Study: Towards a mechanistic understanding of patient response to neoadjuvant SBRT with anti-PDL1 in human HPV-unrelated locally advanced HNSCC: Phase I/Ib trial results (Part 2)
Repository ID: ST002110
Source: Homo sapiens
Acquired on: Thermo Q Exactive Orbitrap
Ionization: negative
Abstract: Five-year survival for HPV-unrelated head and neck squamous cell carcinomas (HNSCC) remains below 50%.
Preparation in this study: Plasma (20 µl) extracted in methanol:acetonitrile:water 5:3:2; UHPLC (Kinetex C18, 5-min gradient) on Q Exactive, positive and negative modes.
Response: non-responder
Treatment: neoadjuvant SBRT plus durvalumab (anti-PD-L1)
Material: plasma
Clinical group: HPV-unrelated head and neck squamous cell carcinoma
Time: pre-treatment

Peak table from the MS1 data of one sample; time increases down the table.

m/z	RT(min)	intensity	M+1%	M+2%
249.053	2.85	2.1e4	-	-
166.061	2.85	2.0e4	-	-
128.011	2.86	1.2e5	-	-
114.008	2.86	6.6e4	-	-
232.037	2.86	1.9e4	-	-
241.217	2.87	7.1e4	-	-
305.248	2.87	3.9e4	-	-
291.111	2.87	2.7e4	-	-
140.985	2.87	2.3e4	-	-
279.075	2.87	2.2e4	-	-
367.261	2.87	2.2e4	-	-
110.043	2.87	2.2e4	-	-
91.005	2.87	2.0e4	-	-
176.093	2.88	2.8e4	-	-
92.032	2.88	2.3e4	-	-
164.082	2.88	1.8e4	-	-
280.095	2.88	1.8e4	-	-
150.041	2.89	2.3e4	-	-
228.100	2.89	2.1e4	-	-
242.079	2.89	2.1e4	-	-
149.054	2.89	2.0e4	-	-
186.053	2.89	1.8e4	-	-
164.029	2.89	1.8e4	-	-
154.027	2.91	1.3e5	-	-
267.233	2.91	8.6e4	-	-
143.047	2.91	2.7e4	-	-
164.009	2.91	2.1e4	-	-
268.059	2.92	2.3e4	-	-
128.011	2.92	1.8e5	-	-
198.065	2.92	2.8e4	-	-
186.030	2.93	2.6e4	-	-
176.033	2.93	2.5e4	-	-
122.071	2.93	2.1e4	-	-
104.000	2.93	3.1e4	-	-
92.013	2.93	2.8e4	-	-
175.049	2.93	2.7e4	-	-
365.264	2.94	9.3e4	-	-
830.592	2.94	7.8e4	-	-
136.890	2.94	7.4e4	-	-
861.550	2.94	6.2e4	-	-
